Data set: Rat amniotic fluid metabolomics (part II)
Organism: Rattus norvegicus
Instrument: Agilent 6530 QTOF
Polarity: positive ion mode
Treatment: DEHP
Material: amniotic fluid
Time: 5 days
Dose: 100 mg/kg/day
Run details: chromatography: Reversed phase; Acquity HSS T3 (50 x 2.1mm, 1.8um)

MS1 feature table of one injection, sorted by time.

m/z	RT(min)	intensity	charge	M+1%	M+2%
446.790	22.38	5.4e3	2	66	-
504.312	22.38	5.1e3	-	-	-
453.798	22.38	4.5e3	2	69	-
551.314	22.38	4.2e3	2	64	-
578.289	22.38	3.4e3	-	-	-
583.304	22.38	2.9e3	2	66	-
543.322	22.38	2.7e3	-	-	-
282.163	22.38	2.6e3	-	-	-
624.287	22.38	2.5e3	-	-	-
628.293	22.38	2.4e3	-	-	-
531.342	22.38	2.4e3	-	-	-
566.327	22.38	2.3e3	-	-	-
556.439	22.38	2.2e3	-	-	-
502.292	22.39	1.2e4	1	35	-
649.449	22.39	1.1e4	1	32	-
606.414	22.39	7.0e3	-	-	-
469.297	22.39	3.5e3	-	-	-
272.665	22.39	3.3e3	-	-	-
288.143	22.39	2.7e3	-	-	-
693.475	22.40	7.6e3	1	38	-
280.263	22.41	9.0e3	-	-	-
737.502	22.41	4.8e3	-	-	-
146.957	22.41	2.7e3	-	-	-
277.214	22.42	4.9e3	-	-	-
416.773	22.42	3.4e3	-	-	-
417.273	22.42	3.0e3	-	-	-
159.609	22.42	2.6e3	-	-	-
334.241	22.42	2.4e3	-	-	-
424.774	22.42	2.2e3	-	-	-
176.612	22.43	7.7e3	2	33	-
303.245	22.43	6.8e3	-	-	-
311.192	22.43	6.5e3	-	-	-
618.354	22.43	4.9e3	-	-	-
317.663	22.43	4.8e3	-	-	-
357.206	22.43	4.6e3	-	-	-
596.368	22.43	3.9e3	-	-	-
468.306	22.43	3.2e3	-	-	-
413.735	22.43	3.0e3	2	69	-
443.321	22.43	2.0e3	-	-	-
619.387	22.43	1.9e3	-	-	-
355.225	22.43	9.3e3	-	-	-
352.220	22.43	9.1e3	-	-	-
322.267	22.43	7.6e3	-	-	-
312.188	22.43	3.4e3	-	-	-
415.282	22.43	3.1e3	-	-	-
394.761	22.43	2.6e3	-	-	-
156.099	22.43	2.6e3	-	-	-
535.333	22.43	2.4e3	-	-	-
292.214	22.43	2.3e3	-	-	-
487.350	22.43	2.0e3	-	-	-
324.163	22.44	9.8e3	-	-	-
469.311	22.44	8.9e3	1	30	-
273.180	22.44	8.1e3	-	-	-
175.112	22.44	6.9e3	2	27	-
328.162	22.44	6.5e3	-	-	-
299.191	22.44	5.2e3	-	-	-
517.359	22.44	3.5e3	-	-	-
354.201	22.44	3.4e3	-	-	-
319.231	22.44	3.0e3	-	-	-
183.576	22.44	2.9e3	-	-	-
329.242	22.44	2.8e3	-	-	-
287.676	22.44	2.8e3	-	-	-
481.340	22.44	2.5e3	-	-	-
291.229	22.44	2.0e3	-	-	-
460.281	22.45	4.5e3	1	43	-
397.125	22.45	2.7e3	-	-	-
382.265	22.45	2.3e3	-	-	-
645.435	22.45	1.9e3	-	-	-
572.371	22.46	1.1e4	1	39	-
209.119	22.46	1.0e4	2	32	-
595.365	22.46	4.4e3	-	-	-
531.340	22.46	4.3e3	-	-	-
582.545	22.46	4.0e3	1	53	-
552.309	22.46	4.0e3	-	-	-
196.577	22.46	2.1e3	-	-	-
197.120	22.47	1.1e4	2	29	-
284.640	22.47	1.0e4	2	47	-
359.255	22.47	5.3e3	-	-	-
532.341	22.47	4.5e3	-	-	-
383.260	22.47	3.1e3	-	-	-
473.341	22.47	2.1e3	-	-	-
274.655	22.48	5.9e3	-	-	-
510.356	22.48	4.9e3	1	40	-
330.246	22.48	3.7e3	-	-	-
168.121	22.48	4.6e3	2	28	-
340.219	22.48	3.2e3	-	-	-
325.231	22.48	2.8e3	-	-	-
339.234	22.48	2.0e3	-	-	-
305.019	22.48	1.9e3	-	-	-
679.418	22.49	6.3e3	1	43	-
144.979	22.49	4.9e3	-	-	-
494.566	22.49	4.5e3	1	43	-
171.096	22.49	3.7e3	-	-	-
608.562	22.49	3.4e3	-	-	-
161.109	22.49	2.7e3	-	-	-
268.164	22.49	2.6e3	-	-	-
227.143	22.49	2.4e3	-	-	-
455.309	22.49	2.2e3	-	-	-
399.301	22.50	4.4e3	-	-	-
335.155	22.50	3.9e3	-	-	-
353.703	22.50	3.4e3	-	-	-
181.622	22.50	3.2e3	-	-	-
336.246	22.50	2.6e3	-	-	-
481.358	22.50	2.5e3	-	-	-
690.431	22.50	2.5e3	-	-	-
334.248	22.50	1.9e3	-	-	-
317.180	22.51	1.1e4	-	-	-
504.342	22.51	8.6e3	-	-	-
335.151	22.51	5.3e3	-	-	-
159.092	22.51	4.4e3	-	-	-
292.259	22.51	4.1e3	-	-	-
570.353	22.51	3.2e3	1	33	-
636.423	22.51	3.0e3	-	-	-
634.577	22.51	2.9e3	1	53	-
318.188	22.51	2.6e3	-	-	-
239.634	22.51	2.2e3	-	-	-
354.410	22.52	1.0e4	-	-	-
379.330	22.52	5.7e3	-	-	-
293.663	22.52	5.6e3	-	-	-
357.238	22.52	5.4e3	-	-	-
548.369	22.52	4.6e3	1	37	-
355.409	22.52	3.6e3	-	-	-
371.243	22.52	2.4e3	-	-	-
294.170	22.52	2.4e3	-	-	-
194.121	22.52	2.2e3	-	-	-
373.242	22.52	2.0e3	-	-	-
376.318	22.53	5.7e3	-	-	-
193.125	22.53	5.5e3	-	-	-
469.299	22.53	3.9e3	1	36	-
352.694	22.53	3.6e3	-	-	-
538.519	22.53	2.6e3	-	-	-
666.434	22.53	2.2e3	-	-	-
544.343	22.53	2.1e3	-	-	-
203.051	22.53	2.1e3	-	-	-
169.995	22.53	2.4e3	-	-	-
297.649	22.53	2.3e3	-	-	-
413.269	22.53	2.2e3	-	-	-
211.933	22.53	2.1e3	-	-	-
297.270	22.54	3.9e3	-	-	-
640.587	22.54	3.0e3	-	-	-
464.314	22.55	1.1e4	1	39	-
251.635	22.55	8.3e3	-	-	-
486.299	22.55	3.3e3	-	-	-
146.958	22.55	2.6e3	-	-	-
348.287	22.56	5.6e3	-	-	-
449.368	22.56	5.1e3	-	-	-
413.188	22.56	4.4e3	-	-	-
427.385	22.56	3.0e3	-	-	-
415.277	22.56	2.7e3	-	-	-
196.583	22.56	2.1e3	-	-	-
672.421	22.57	9.9e3	1	35	-
167.608	22.57	3.0e3	-	-	-
344.697	22.58	4.9e3	-	-	-
186.119	22.58	4.7e3	-	-	-
549.342	22.58	3.3e3	-	-	-
57.071	22.58	2.5e3	-	-	-
505.313	22.58	2.3e3	-	-	-
345.206	22.58	2.2e3	-	-	-
593.360	22.58	3.0e3	-	-	-
295.197	22.58	3.0e3	-	-	-
478.327	22.58	2.4e3	-	-	-
614.479	22.58	2.0e3	-	-	-
361.711	22.58	1.9e3	-	-	-
473.331	22.58	1.9e3	-	-	-
508.375	22.59	9.9e3	-	-	-
357.243	22.59	7.6e3	-	-	-
751.516	22.59	7.3e3	1	48	-
409.267	22.59	6.5e3	2	43	-
431.281	22.59	6.1e3	2	39	-
340.202	22.59	5.1e3	-	-	-
387.253	22.59	5.0e3	2	47	-
795.542	22.59	4.3e3	-	-	-
382.219	22.59	3.5e3	-	-	-
296.199	22.59	3.5e3	-	-	-
320.237	22.59	3.4e3	-	-	-
637.381	22.59	2.6e3	-	-	-
418.242	22.59	2.5e3	-	-	-
839.567	22.59	2.5e3	-	-	-
479.336	22.59	2.4e3	-	-	-
681.408	22.59	2.3e3	-	-	-
662.607	22.60	1.1e4	-	-	-
181.130	22.60	9.9e3	2	26	-
273.665	22.60	9.9e3	-	-	-
281.180	22.60	8.7e3	-	-	-
205.632	22.60	7.4e3	-	-	-
318.673	22.60	7.4e3	-	-	-
663.602	22.60	6.7e3	-	-	-
530.357	22.60	6.2e3	-	-	-
598.387	22.60	6.2e3	-	-	-
624.590	22.60	3.8e3	1	49	-
475.310	22.60	3.6e3	-	-	-
519.332	22.60	2.8e3	-	-	-
462.269	22.60	2.5e3	-	-	-
439.310	22.60	2.3e3	-	-	-
556.337	22.60	2.3e3	-	-	-
563.550	22.60	2.2e3	-	-	-
285.216	22.60	2.0e3	-	-	-
326.753	22.60	1.9e3	-	-	-
333.246	22.61	6.2e3	-	-	-
127.976	22.61	5.1e3	-	-	-
394.321	22.61	3.2e3	-	-	-
327.335	22.61	2.9e3	-	-	-
297.647	22.61	2.8e3	-	-	-
161.609	22.61	2.5e3	-	-	-
473.336	22.61	2.4e3	-	-	-
187.112	22.61	1.9e3	-	-	-
403.282	22.62	8.5e3	-	-	-
198.127	22.62	2.5e3	-	-	-
92.474	22.62	1.9e3	-	-	-
573.325	22.63	3.1e3	-	-	-
695.572	22.63	3.0e3	-	-	-
427.283	22.63	5.7e3	-	-	-
668.618	22.63	3.3e3	1	53	-
373.719	22.63	2.2e3	-	-	-
323.640	22.64	6.6e3	-	-	-
426.774	22.64	2.2e3	-	-	-
104.107	22.65	1.1e4	-	-	-
447.799	22.65	7.4e3	2	47	-
604.314	22.65	7.0e3	-	-	-
614.343	22.65	6.6e3	-	-	-
291.648	22.65	6.1e3	2	37	-
454.807	22.65	6.0e3	-	-	-
289.649	22.65	5.1e3	-	-	-
312.162	22.65	4.1e3	-	-	-
290.144	22.65	4.0e3	-	-	-
283.660	22.65	4.0e3	-	-	-
730.466	22.65	3.8e3	1	48	-
484.336	22.65	3.1e3	-	-	-
619.298	22.65	2.3e3	-	-	-
896.575	22.66	7.1e3	1	51	-
676.427	22.66	6.5e3	-	-	-
464.759	22.66	4.1e3	-	-	-
622.406	22.66	3.6e3	-	-	-
574.386	22.66	2.4e3	-	-	-
890.557	22.67	7.4e3	1	52	-
628.876	22.67	7.2e3	-	-	-
690.463	22.67	5.1e3	1	46	-
285.118	22.67	2.8e3	-	-	-
162.107	22.67	2.4e3	-	-	-
658.435	22.67	2.3e3	-	-	-
149.061	22.67	2.3e3	-	-	-
533.342	22.67	2.1e3	-	-	-
527.370	22.67	2.0e3	-	-	-
719.456	22.67	2.0e3	-	-	-
311.235	22.68	7.3e3	1	32	-
424.172	22.68	6.4e3	-	-	-
378.168	22.68	5.3e3	-	-	-
389.166	22.68	4.9e3	-	-	-
425.165	22.68	4.2e3	-	-	-
464.317	22.68	3.7e3	-	-	-
521.362	22.68	2.9e3	-	-	-
129.046	22.68	2.6e3	-	-	-
478.179	22.68	2.4e3	-	-	-
636.455	22.68	2.3e3	-	-	-
245.086	22.68	2.1e3	-	-	-
433.781	22.68	9.7e3	2	65	-
723.479	22.68	8.2e3	-	-	-
365.266	22.68	7.2e3	-	-	-
130.053	22.68	3.5e3	-	-	-
459.808	22.68	3.5e3	-	-	-
729.496	22.68	3.3e3	-	-	-
561.407	22.68	3.1e3	-	-	-
652.621	22.68	2.3e3	1	67	-
123.046	22.68	2.2e3	-	-	-
95.084	22.68	1.9e3	-	-	-
198.127	22.69	9.7e3	2	23	-
287.234	22.69	7.2e3	-	-	-
350.237	22.69	6.3e3	-	-	-
327.224	22.69	5.4e3	1	28	-
413.310	22.69	4.0e3	-	-	-
354.166	22.69	3.9e3	-	-	-
395.264	22.69	3.9e3	-	-	-
400.169	22.69	3.6e3	-	-	-
429.308	22.69	2.8e3	-	-	-
515.357	22.69	2.7e3	-	-	-
669.421	22.69	2.5e3	-	-	-
350.743	22.69	2.1e3	-	-	-
147.112	22.69	1.9e3	-	-	-
421.781	22.70	3.2e3	-	-	-
443.314	22.70	2.4e3	-	-	-
357.152	22.70	2.2e3	-	-	-
609.357	22.70	1.9e3	-	-	-
517.362	22.70	1.9e3	-	-	-
471.326	22.70	1.9e3	-	-	-
376.174	22.70	1.9e3	-	-	-
180.614	22.71	9.0e3	-	-	-
455.315	22.71	8.4e3	-	-	-
360.221	22.71	6.0e3	-	-	-
335.169	22.71	4.9e3	-	-	-
303.223	22.71	3.7e3	-	-	-
433.329	22.71	3.6e3	-	-	-
163.107	22.71	3.5e3	-	-	-
181.119	22.71	3.3e3	-	-	-
469.325	22.71	2.2e3	-	-	-
509.342	22.71	1.9e3	-	-	-
497.346	22.72	5.8e3	-	-	-
281.245	22.72	4.1e3	-	-	-
465.320	22.72	2.9e3	-	-	-
401.268	22.72	2.3e3	-	-	-
209.591	22.72	2.1e3	-	-	-
338.336	22.72	1.9e3	-	-	-
421.335	22.73	3.7e3	-	-	-
732.477	22.73	3.1e3	-	-	-
550.388	22.73	2.9e3	-	-	-
294.669	22.73	2.6e3	-	-	-
700.452	22.73	2.2e3	-	-	-
666.638	22.73	1.1e4	1	50	14
159.983	22.73	2.8e3	-	-	-
211.935	22.73	1.9e3	-	-	-
485.355	22.74	8.5e3	1	36	-
370.301	22.74	6.3e3	-	-	-
278.179	22.74	5.6e3	-	-	-
460.300	22.74	5.3e3	2	57	-
374.725	22.74	4.4e3	-	-	-
357.243	22.74	3.7e3	-	-	-
526.346	22.74	3.2e3	2	58	-
431.284	22.74	2.6e3	-	-	-
319.678	22.74	2.6e3	-	-	-
391.324	22.74	1.9e3	-	-	-
85.962	22.74	1.9e3	-	-	-
193.126	22.75	8.2e3	-	-	-
438.288	22.75	7.0e3	2	48	-
394.322	22.75	5.7e3	-	-	-
144.979	22.75	4.9e3	-	-	-
809.559	22.75	4.4e3	1	60	-
359.261	22.75	3.9e3	-	-	-
447.265	22.75	3.8e3	2	46	-
504.334	22.75	3.7e3	-	-	-
188.918	22.75	3.6e3	-	-	-
482.816	22.75	3.2e3	-	-	-
370.347	22.75	3.1e3	-	-	-
259.175	22.75	3.0e3	-	-	-
853.584	22.75	2.6e3	-	-	-
203.052	22.75	2.2e3	-	-	-
489.347	22.75	2.0e3	-	-	-
765.535	22.76	8.3e3	1	43	-
416.276	22.76	7.0e3	2	49	-
227.144	22.76	3.4e3	-	-	-
504.325	22.76	3.3e3	2	53	-
607.374	22.76	2.9e3	-	-	-
540.442	22.76	2.1e3	-	-	-
92.474	22.76	2.0e3	-	-	-
695.431	22.76	1.9e3	-	-	-
186.118	22.77	5.9e3	-	-	-
425.252	22.77	3.3e3	-	-	-
535.314	22.77	2.4e3	-	-	-
286.253	22.78	8.8e3	-	-	-
305.020	22.78	2.4e3	-	-	-
113.975	22.78	2.2e3	-	-	-
239.148	22.78	1.9e3	-	-	-
185.109	22.78	8.4e3	-	-	-
466.330	22.78	7.7e3	-	-	-
214.140	22.78	6.1e3	2	32	-
214.917	22.78	4.5e3	-	-	-
479.354	22.78	3.5e3	-	-	-
253.145	22.78	3.4e3	-	-	-
158.995	22.78	2.2e3	-	-	-
100.963	22.78	2.1e3	-	-	-
439.318	22.79	8.9e3	1	31	-
182.977	22.79	4.9e3	-	-	-
687.550	22.79	4.5e3	1	56	-
387.183	22.79	4.3e3	-	-	-
152.947	22.79	3.5e3	-	-	-
467.326	22.79	2.9e3	-	-	-
386.240	22.79	2.5e3	-	-	-
419.318	22.79	2.4e3	-	-	-
648.626	22.79	2.2e3	-	-	-
64.016	22.79	2.0e3	-	-	-
405.299	22.80	1.1e4	-	-	-
350.301	22.80	5.1e3	-	-	-
234.153	22.80	2.8e3	-	-	-
267.163	22.80	2.1e3	-	-	-
407.326	22.81	4.6e3	-	-	-
333.272	22.81	4.4e3	-	-	-
687.324	22.82	5.0e3	1	51	-
593.394	22.82	2.8e3	-	-	-
358.187	22.82	2.3e3	-	-	-
754.542	22.82	1.9e3	-	-	-
412.155	22.82	1.9e3	-	-	-
363.185	22.83	1.0e4	-	-	-
352.196	22.83	9.6e3	-	-	-
757.548	22.83	8.9e3	1	49	-
379.278	22.83	8.4e3	-	-	-
355.208	22.83	8.3e3	-	-	-
338.226	22.83	8.1e3	-	-	-
503.371	22.83	7.0e3	1	34	-
352.264	22.83	6.2e3	-	-	-
297.206	22.83	5.2e3	-	-	-
591.396	22.83	4.5e3	-	-	-
315.708	22.83	4.1e3	-	-	-
299.192	22.83	3.9e3	-	-	-
387.763	22.83	3.6e3	-	-	-
401.243	22.83	3.0e3	-	-	-
392.207	22.83	2.6e3	-	-	-
493.347	22.83	2.6e3	-	-	-
602.446	22.83	2.2e3	-	-	-
276.221	22.83	2.1e3	-	-	-
623.433	22.83	2.0e3	-	-	-
356.192	22.83	1.1e4	-	-	-
399.220	22.83	1.0e4	1	20	-
